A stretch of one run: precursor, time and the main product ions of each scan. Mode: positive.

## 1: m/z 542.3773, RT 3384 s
Product m/z  Height
=========================
507.3777     100
525.3604     97
495.3098     57
524.4113     44
477.2913     7
410.3303     6
508.4357     3
465.3058     3
483.4281     2
526.1459     1

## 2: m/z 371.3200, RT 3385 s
Product m/z  Height
=========================
195.0380     100
116.9691     14
329.0103     12
310.9996     10
268.9525     8
353.0474     3
159.0164     3
192.8996     2
295.0048     2
118.9847     2
355.0734     2
129.0560     2
161.0320     2
252.9578     1
111.0450     1

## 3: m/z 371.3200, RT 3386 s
Product m/z  Height
=========================
259.0975     100
328.9909     85
355.0572     34
129.0168     30
241.1541     26
194.9655     20
146.9686     20
353.0706     17
295.0540     9
310.9208     7
329.9790     7
111.0812     5
354.1722     5
328.3551     3
259.8318     2
356.0373     2
133.0582     2
242.1706     1
177.1149     1
312.1350     1
287.0347     1
237.1593     1

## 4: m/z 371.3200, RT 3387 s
Product m/z  Height
=========================
259.1598     100
328.9597     86
128.9962     35
355.0698     33
241.1077     29
147.0062     26
353.1272     22
195.0049     19
295.0075     9
330.0238     8
311.0466     8
111.0087     6
237.1068     3
354.1759     2
161.0404     2
101.1230     2
260.1363     2
196.0265     2
252.9942     1
313.0687     1
271.1889     1
203.0767     1

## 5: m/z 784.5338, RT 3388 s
Product m/z  Height
=========================
184.0567     100
767.6542     53
766.7814     44
749.8109     17
643.6792     17
770.7131     16
599.4000     16
652.7660     10
644.4522     9
775.8165     9
753.7712     8
566.5758     7
674.9233     7
478.4883     6
769.5845     6
731.6588     6
768.5516     6
642.5736     6
565.6597     6
564.3329     5
578.8295     5
669.7885     5

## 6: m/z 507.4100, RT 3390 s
Product m/z  Height
=========================
243.0197     100
271.0510     88
259.0147     31
255.0563     16
253.0409     15
214.9878     9
225.0089     9
241.0040     6
230.9830     4
95.0866      4
109.1020     4
261.0311     3
235.0293     3
123.1177     3
123.0252     3
111.1180     3
227.0237     2
277.0263     2
137.1344     2
97.1031      2
409.4902     2
94.8755      2

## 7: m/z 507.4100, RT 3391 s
Product m/z  Height
=========================
224.9829     100
253.0003     90
477.2255     54
489.4248     51
448.4205     48
234.9849     20
490.4880     19
271.0990     15
223.0001     14
471.3999     12
435.4289     12
495.3688     11
240.9811     10
447.2222     9
196.8947     9
243.1133     8
237.2054     6
417.4713     5
213.0966     5
459.2984     5
461.4020     4
226.2029     4

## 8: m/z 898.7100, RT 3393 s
Product m/z  Height
=========================
599.6488     100
452.4919     89
880.8516     58
881.7211     38
806.2931     32
495.3730     23
323.3491     22
421.2725     18
573.4534     15
583.4457     14
605.6085     14
679.5045     14
854.7467     14
601.3378     13
697.8282     11
871.4270     10
312.2446     10
864.4592     9
798.2664     8
789.4449     7
863.5649     7
313.3856     7

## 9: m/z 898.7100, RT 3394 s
Product m/z  Height
=========================
881.4988     100
599.5575     48
452.4136     39
878.2179     38
814.1917     32
880.6560     28
824.6417     28
603.5133     25
688.6411     21
469.4868     20
380.3922     20
601.5453     17
642.6149     16
790.4567     14
460.3652     14
641.4375     13
575.7365     12
882.7545     11
767.4478     11
407.2511     11
411.2769     9
461.2485     8

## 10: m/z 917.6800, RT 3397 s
Product m/z  Height
=========================
470.4398     100
471.3787     76
469.4442     38
899.5809     14
627.5873     10
663.4330     9
562.6029     9
641.3925     8
633.1891     7
859.8304     6
783.9280     4
396.9219     4
900.4360     4
852.4310     4
295.2495     4
706.6367     3
884.9769     3
882.6825     3
543.7130     3
661.7722     2
591.5710     2
472.2357     2

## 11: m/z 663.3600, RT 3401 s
Product m/z  Height
=========================
217.0200     100
469.3333     68
551.3334     50
495.2705     27
607.3970     24
505.2572     1
130.9091     1
450.1085     1
439.2163     1

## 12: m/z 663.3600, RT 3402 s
Product m/z  Height
=========================
469.3288     100
607.3656     77
551.3351     12
216.9706     10
470.1586     3
645.6133     3
608.1017     2
644.5578     1
505.2476     1

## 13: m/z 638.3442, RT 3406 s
Product m/z  Height
=========================
582.2517     100
526.1878     25
581.2492     12
394.0942     10
525.1849     8
393.0873     6
283.2623     4
311.2957     4
616.7502     3
164.9062     3
405.0538     3
519.7070     3
300.0890     3
228.0791     3
234.7516     3

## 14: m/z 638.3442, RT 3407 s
Product m/z  Height
=========================
582.2631     100
621.3896     40
581.2598     11
620.4540     9
283.3202     4
619.8353     3
526.2112     3
630.0080     3
583.3770     3
578.2959     3
532.6987     2
629.3130     2
442.4270     2
603.6301     2
576.7272     1
604.3401     1
551.2224     1
525.1710     1
311.2997     1
554.4809     1
585.0547     1

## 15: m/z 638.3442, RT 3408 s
Product m/z  Height
=========================
582.2666     100
621.4135     40
581.3170     15
620.5117     8
583.2886     6
619.8569     6
526.3070     5
603.4735     3
596.4746     2
525.2799     2
629.5638     2
311.3269     2
283.2413     2
546.6960     2
627.0773     1
494.8517     1
442.4235     1
602.8073     1
622.5274     1
241.2018     1
553.0740     1
384.3535     1

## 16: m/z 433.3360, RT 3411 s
Product m/z  Height
=========================
275.0154     100
289.0497     98
141.0691     56
127.0685     54
148.9163     46
85.0699      32
293.1546     20
99.0690      18
307.2432     17
320.8286     8
415.3506     7
322.9680     4
275.8224     3
416.2751     3
166.9401     2
377.1636     2
125.9666     1
383.3633     1
293.9571     1

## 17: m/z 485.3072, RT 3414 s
Product m/z  Height
=========================
467.4716     100
485.3143     44
377.3503     32
468.3206     16
449.4801     10
413.4301     10
329.0827     5
253.0336     5
450.2404     5
425.3237     5
424.5018     5
476.4270     4
359.1777     4
347.2475     4
466.5174     4
177.1131     4
189.1866     4
387.4254     4
383.2155     3
307.3601     3
443.4272     3
228.0836     3

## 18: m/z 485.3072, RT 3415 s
Product m/z  Height
=========================
467.3360     100
377.3687     31
468.1854     17
275.2690     11
429.1357     8
394.3189     7
476.5293     6
457.4103     6
440.2780     5
449.3885     4
359.2725     4
351.3709     3
270.2243     3
443.3510     3
353.2898     3
378.3255     3
255.0799     3
396.4484     3
177.0976     3
475.8578     3
355.3542     3
415.2696     2

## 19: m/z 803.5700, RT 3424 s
Product m/z  Height
=========================
219.1765     100
220.1798     78
221.1831     13
647.5559     4
289.1633     4
203.1415     3
101.8921     3
454.3067     3
368.2192     3
100.8529     3
507.2969     3
242.7242     3
160.1316     3

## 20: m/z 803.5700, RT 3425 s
Product m/z  Height
=========================
219.1235     100
220.1510     81
786.4950     48
221.1431     19
785.8247     18
730.4924     12
203.1369     7
729.5112     7
562.3204     4
204.0714     4
784.2297     3
561.1830     3
728.7009     3
618.1882     2
205.1605     2
785.0037     2
617.0623     1
506.3076     1
504.3424     1
450.0960     1
674.4110     1

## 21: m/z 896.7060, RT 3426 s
Product m/z  Height
=========================
879.8817     100
588.4506     46
406.4247     38
809.4536     34
679.5100     31
823.0374     29
566.5232     28
538.3566     28
670.7678     26
862.2020     24
677.3334     23
714.6132     21
625.1119     20
626.3593     20
662.4855     19
764.7037     19
803.2866     19
587.6311     18
420.7279     17
490.8418     17
816.7389     11
833.4681     11

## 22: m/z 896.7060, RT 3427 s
Product m/z  Height
=========================
878.6692     100
879.5350     88
678.4901     53
599.7500     47
861.0745     35
283.2666     34
700.8284     33
854.7003     29
632.3316     28
496.5025     26
446.3975     25
460.2440     24
594.6776     24
614.3118     23
528.1666     22
724.6315     21
352.0772     21
812.3519     21
183.0732     20
708.6628     19
682.8866     17
705.5684     17

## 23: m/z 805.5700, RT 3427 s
Product m/z  Height
=========================
370.1779     100
588.3474     81
152.0084     28
219.1766     20
241.1591     17
382.1778     2
184.0750     2
791.5013     2
805.5711     1

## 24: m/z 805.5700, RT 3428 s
Product m/z  Height
=========================
588.3280     100
370.1283     53
241.0866     7
220.0908     5
219.1036     4
589.0469     3
788.5699     2
221.1294     2
370.8217     2
787.8215     2

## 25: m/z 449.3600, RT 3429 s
Product m/z  Height
=========================
290.1783     100
291.1561     95
141.0815     80
142.0948     71
99.0853      31
289.1486     31
309.2065     31
308.2350     30
307.2313     9
148.9573     6
150.0277     6
431.3956     3
139.9046     2
151.0759     2
291.9103     1
399.4755     1
298.7015     1
232.2538     1
433.1234     1

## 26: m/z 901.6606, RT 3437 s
Product m/z  Height
=========================
454.5481     100
453.4184     94
469.4514     69
884.6538     53
806.5490     52
311.3726     43
841.6333     42
883.8190     41
455.4143     36
770.1108     33
845.5494     28
602.5674     27
844.0721     26
729.6329     24
616.7115     20
879.6837     20
704.3292     19
604.8079     19
547.4729     17
569.3938     17
829.7638     17
736.6738     15

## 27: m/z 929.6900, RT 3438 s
Product m/z  Height
=========================
469.3741     100
483.4685     73
911.2854     44
286.9703     32
912.0797     31
581.5056     18
841.6006     14
832.3750     12
678.1775     12
870.6656     11
556.7167     11
698.6871     11
673.5461     9
680.7498     8
709.7494     8
507.4250     7
702.7189     7
632.6494     6
582.5858     6
817.7958     6
743.6804     5

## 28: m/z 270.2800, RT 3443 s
Product m/z  Height
=========================
158.1749     100
252.2826     35
253.2036     19
215.2722     9
228.2104     8
234.2052     8
196.1525     8
187.2284     8
224.0486     4
129.9999     3
210.1249     2
144.0959     2
159.0922     2
112.1344     2
226.0237     2
167.0470     1
178.1753     1
182.1222     1
116.1467     1
177.2119     1
238.2536     1

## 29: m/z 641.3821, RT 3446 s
Product m/z  Height
=========================
195.0050     100
623.6040     37
624.5486     18
622.6733     12
581.6212     10
340.1103     9
311.1546     9
585.3588     6
466.4887     5
632.5850     5
565.6437     5
576.7330     5
255.2458     5
530.9722     5
564.6381     4
365.4153     4
630.3064     4
368.3941     4
605.6807     4
616.2119     4
325.3044     3
311.8489     3

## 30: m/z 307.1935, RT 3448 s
Product m/z  Height
=========================
149.0053     100
167.0057     29
289.0905     22
141.0502     20
99.1046      8

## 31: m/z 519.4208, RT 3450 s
Product m/z  Height
=========================
501.3905     100
502.3651     17
458.9162     10
393.3971     9
249.2139     7
447.3844     7
510.4091     6
285.1067     6
484.5095     6
473.5431     6
255.2356     5
283.3067     5
395.2841     5
475.3534     4
347.1416     4
461.3481     4
488.1374     4
463.2836     4
267.0569     4
379.0839     4
469.4912     3
428.7389     3

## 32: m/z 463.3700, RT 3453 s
Product m/z  Height
=========================
445.3896     100
309.2442     63
304.1884     58
323.1911     55
142.1372     43
308.2087     42
338.3602     40
291.1380     40
322.2361     40
141.1841     38
290.2338     35
289.2141     31
307.2158     29
155.1760     28
446.1478     25
305.2568     22
409.3975     22
167.0660     16
83.0300      16
407.4661     15
321.2967     15
303.3001     15

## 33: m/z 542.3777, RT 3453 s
Product m/z  Height
=========================
243.0195     100
271.0508     68
259.0145     35
507.3398     25
255.0558     13
253.0401     12
225.0089     6
241.0031     6
261.0289     5
495.3069     4
214.9868     3
292.2570     2
93.0535      2
258.9096     2
463.0267     2
358.8639     2
258.9265     2
151.1179     2

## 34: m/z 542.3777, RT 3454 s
Product m/z  Height
=========================
507.3956     100
525.3692     99
495.3285     58
524.5189     50
410.3658     8
477.3322     5
465.2899     3
526.1800     3
497.4565     2
483.3135     1

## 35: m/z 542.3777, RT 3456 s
Product m/z  Height
=========================
507.3486     100
525.3486     96
495.3637     54
524.4359     43
410.3660     6
477.3488     6
465.3030     4
525.9792     3
494.4549     2

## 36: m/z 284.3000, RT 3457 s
Product m/z  Height
=========================
267.2912     100
256.2528     65
249.2497     55
266.2489     21
214.2257     13
247.2699     8
165.1487     7
252.2043     6
130.1243     6
224.1151     6
193.1459     6
127.0677     5
222.9773     5
136.1628     5
239.1968     5
110.8697     4
151.0052     4
142.1802     4
248.2216     4
228.2474     3
186.1148     3
114.0337     3

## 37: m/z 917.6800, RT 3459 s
Product m/z  Height
=========================
470.4742     100
899.6268     99
469.5726     69
471.2832     57
900.7467     53
857.7086     22
834.4835     11
310.3489     10
649.2026     9
675.5227     9
468.2008     9
785.0989     8
311.2916     8
527.6995     7
743.6073     7
281.3186     7
451.2525     6
832.4911     6
671.3494     6
856.0181     6
861.9307     6
859.7980     5

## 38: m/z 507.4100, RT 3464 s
Product m/z  Height
=========================
243.0195     100
271.0509     78
259.0145     27
255.0560     15
253.0394     13
241.0040     5
225.0080     5
214.9874     4
109.1025     4
261.0306     3
109.0455     2
489.4479     2
295.6783     2
95.0865      2
327.2393     2
433.1990     2
227.0256     2
162.9707     2
223.0815     2
172.1577     2
207.9588     1
282.1483     1

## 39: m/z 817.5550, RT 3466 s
Product m/z  Height
=========================
219.1100     100
744.4551     46
688.4658     22
632.2781     13
203.1110     12
576.2153     11
743.7931     8
687.7136     8
799.7184     6
526.2636     5
470.2816     5
772.4916     5
179.1589     4
599.4954     3
219.8962     3
520.0897     3
761.5973     3
800.7073     3
702.2041     3
235.0577     2
557.4471     2
629.9163     2

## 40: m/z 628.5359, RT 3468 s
Product m/z  Height
=========================
611.5929     100
610.5786     77
470.3912     35
377.2926     31
570.6550     25
571.5131     13
569.7357     11
573.4728     11
471.7472     9
541.9693     9
465.3903     9
509.5116     8
411.3865     8
572.3379     8
395.2539     8
557.1093     8
609.8176     7
485.3995     7
383.3314     7
593.5521     7
469.4011     7
552.4164     6

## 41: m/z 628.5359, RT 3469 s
Product m/z  Height
=========================
611.5458     100
610.3690     44
377.3838     37
341.2963     34
342.3170     31
470.4113     29
565.5715     21
543.2018     16
568.3400     15
569.7637     13
415.4398     12
571.3915     11
375.2754     10
469.3509     10
620.8601     9
570.4713     9
359.3012     9
447.4229     9
619.4047     9
612.5801     9
285.2603     8
544.0736     8

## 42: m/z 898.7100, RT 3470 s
Product m/z  Height
=========================
880.5227     100
881.6077     66
617.5023     28
840.7651     25
630.1646     23
642.7745     21
837.6560     19
452.4207     15
813.6517     15
511.5617     15
599.6378     11
429.4369     11
729.7952     11
397.7817     10
686.3667     10
852.1869     10
800.7358     10
631.4451     9
842.7627     9
806.6302     8
397.1780     8
825.1532     8

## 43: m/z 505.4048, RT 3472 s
Product m/z  Height
=========================
496.9074     100
488.5186     70
231.1039     49
375.3113     48
283.1531     41
422.8806     38
487.4908     29
453.4921     28
269.2396     25
459.5423     24
371.3785     23
131.0280     17
233.9607     16
389.4133     16
445.4538     14
433.4884     14

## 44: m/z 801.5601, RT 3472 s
Product m/z  Height
=========================
219.1134     100
784.3695     33
728.4285     11
203.0743     5
560.2579     3
727.5024     2
783.1425     2
616.3279     2
672.3872     2
504.2278     2
781.6639     2
559.4048     1
782.4424     1

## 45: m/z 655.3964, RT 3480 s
Product m/z  Height
=========================
638.4957     100
194.9765     60
637.5255     55
596.4097     12
570.4009     10
619.6389     9
291.3570     9
543.4954     9
447.5376     9
597.4662     8
595.3971     7
327.2303     7
600.4138     7
636.6215     7
544.3044     5
599.1495     5
515.4125     5
402.3478     5
382.3353     5
610.4464     5
265.2917     5
283.1132     5

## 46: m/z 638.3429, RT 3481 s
Product m/z  Height
=========================
582.2513     100
526.1870     26
581.2512     11
525.1837     11
394.0933     9
393.0907     8
337.0285     4
328.8703     3
147.1195     3
199.2553     3
418.7892     3
314.2028     2
569.2932     2

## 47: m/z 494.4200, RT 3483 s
Product m/z  Height
=========================
449.3812     100
448.4742     20
439.3314     10
476.4362     6
422.3236     5
447.7740     5
260.2062     3
368.2700     3
404.4576     2
477.4312     2
450.2334     1
383.2896     1
485.1352     1
258.8643     1
290.1945     1

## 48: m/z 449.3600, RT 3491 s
Product m/z  Height
=========================
290.0820     100
291.1170     91
141.0651     68
142.0752     50
289.1176     40
85.0691      30
99.0618      26
309.1202     25
143.0714     18
308.1396     18
100.1089     13
148.9615     8
149.9710     7
431.3450     6
307.2338     5
150.9956     5
399.4849     3
430.4658     2
87.1133      2
167.0576     1
432.9810     1
432.2802     1

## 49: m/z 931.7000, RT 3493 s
Product m/z  Height
=========================
484.4214     100
470.2828     78
485.3347     62
483.4787     56
913.9988     53
603.1968     39
895.9729     36
846.0642     35
872.0532     34
469.3771     29
813.7748     27
718.6355     26
628.3618     25
875.4691     25
914.8556     24
899.4716     23
874.4985     22
757.8519     17
745.5909     14
399.2660     13
661.5790     13
823.9847     13

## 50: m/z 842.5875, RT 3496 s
Product m/z  Height
=========================
824.7262     100
825.6526     34
622.7335     22
782.6697     21
785.6268     20
787.4559     20
585.6741     20
757.4489     17
800.8716     16
425.2821     16
184.1647     15
551.7840     15
618.6296     15
363.7339     14
777.1611     14
798.8114     13
396.2516     13
676.3865     13
806.3873     13
395.0429     12
737.6658     12
441.2612     11

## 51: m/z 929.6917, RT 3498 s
Product m/z  Height
=========================
469.3741     100
483.3732     68
603.5616     8
894.3591     7
632.4813     5
413.4776     5
855.8961     3
532.6218     3
481.2272     2
268.9418     2
329.3542     2
485.1966     2
752.5532     2
911.4083     2
416.2504     2
470.3148     1

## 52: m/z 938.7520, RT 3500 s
Product m/z  Height
=========================
920.5829     100
665.2418     76
922.0599     48
692.6151     29
814.5398     26
579.5142     25
504.4384     25
908.6719     25
792.2040     23
779.6097     21
878.2137     20
937.2509     18
665.8627     16
495.3473     15
696.3235     15
865.4736     15
446.3164     14
763.9022     14
733.2197     13
700.6077     13
589.0928     12
578.4532     12

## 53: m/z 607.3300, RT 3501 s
Product m/z  Height
=========================
607.3273     100
280.1205     31
279.1171     25
281.1229     15
551.2662     6
298.1318     6
336.1848     5
495.1998     4
223.0533     4
297.1283     4
224.0572     4
299.1335     4
343.0880     3
337.1862     3
344.0927     3
241.0648     3
345.0950     3
242.0686     3
494.1976     2
400.1540     2
354.1960     2
335.1799     2

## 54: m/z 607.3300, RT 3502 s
Product m/z  Height
=========================
551.3137     100
336.1940     73
280.1075     53
337.1934     52
279.1103     48
550.3329     48
335.2075     40
494.2419     36
495.1877     31
272.2019     29
273.1998     22
241.0675     20
281.0985     19
298.1297     19
271.1823     19
297.1191     17
242.0759     15
223.0394     12
354.1778     12
299.1152     10
438.1772     10
493.2724     9

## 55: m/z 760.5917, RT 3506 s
Product m/z  Height
=========================
184.0489     100
575.5981     22
742.5801     5
743.4528     4
619.6626     3
504.2784     3
314.3671     2
574.9608     2

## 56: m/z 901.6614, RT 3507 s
Product m/z  Height
=========================
455.3636     100
602.7112     67
687.1685     56
469.3647     51
883.8593     50
454.2650     43
858.2089     30
590.6752     19
541.2650     18
869.4847     17
801.1011     17
878.0428     17
884.8540     16
483.9285     16
510.4916     15
789.5973     15
191.1653     15
648.4314     14
422.7098     14
441.1728     14
827.6508     14
601.6790     14

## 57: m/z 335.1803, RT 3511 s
Product m/z  Height
=========================
279.1022     100
243.1622     60
271.2375     46
223.0882     24
317.2533     23
277.2290     12
213.2406     12
215.2458     8
281.1696     6
205.0012     6
318.3801     4
199.2188     4
197.2087     4
195.0524     4
177.1924     4
193.1282     3
167.0479     3
231.2399     3
292.8915     2
151.1800     2
278.0948     2
279.8812     2

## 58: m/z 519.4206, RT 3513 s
Product m/z  Height
=========================
501.5021     100
502.3460     41
511.1291     39
507.7341     28
393.4287     25
391.2712     17
295.3410     16
473.5265     15
175.1048     13
446.2818     12
370.1155     11
472.2054     11
457.7274     10
447.7366     10
289.0555     10
221.1690     9
311.3415     9
365.3209     8
503.2058     8
281.3526     8
490.4753     8
453.7429     7

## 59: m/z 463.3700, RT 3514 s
Product m/z  Height
=========================
351.1535     100
305.1176     70
290.1491     70
291.1151     65
141.0922     52
99.1028      46
142.1169     44
304.1531     42
289.0640     37
85.1061      34
156.1235     33
155.1092     33
445.3967     32
323.1812     30
309.1815     29
333.1793     28
308.1619     27
295.1344     26
100.1045     23
303.1321     22
322.2774     22
86.0745      15

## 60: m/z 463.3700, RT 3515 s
Product m/z  Height
=========================
351.1553     100
290.1690     78
291.2223     75
305.1385     69
141.0585     63
304.1772     49
142.1169     49
99.0484      45
85.1117      42
445.3872     41
155.1547     36
289.1578     35
308.1937     33
295.0264     32
309.2598     31
156.1293     31
323.2622     29
333.1021     28
322.2868     24
303.2057     24
100.1383     18
277.1404     15

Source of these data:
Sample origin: Mus musculus
Mass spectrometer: LTQ Orbitrap Velos
Study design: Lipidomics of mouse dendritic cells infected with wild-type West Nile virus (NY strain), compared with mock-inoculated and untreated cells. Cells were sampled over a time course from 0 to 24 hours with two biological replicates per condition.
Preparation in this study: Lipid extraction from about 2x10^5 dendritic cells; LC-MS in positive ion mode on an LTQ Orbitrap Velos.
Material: dendritic cells
Time: 4 h
Method: lipidomics, positive mode, LTQ Orbitrap Velos
Treatment: West Nile virus wild type (WNV-NY)
Title: Mouse dendritic cell lipidome response to wild-type West Nile virus (WNV-NY)
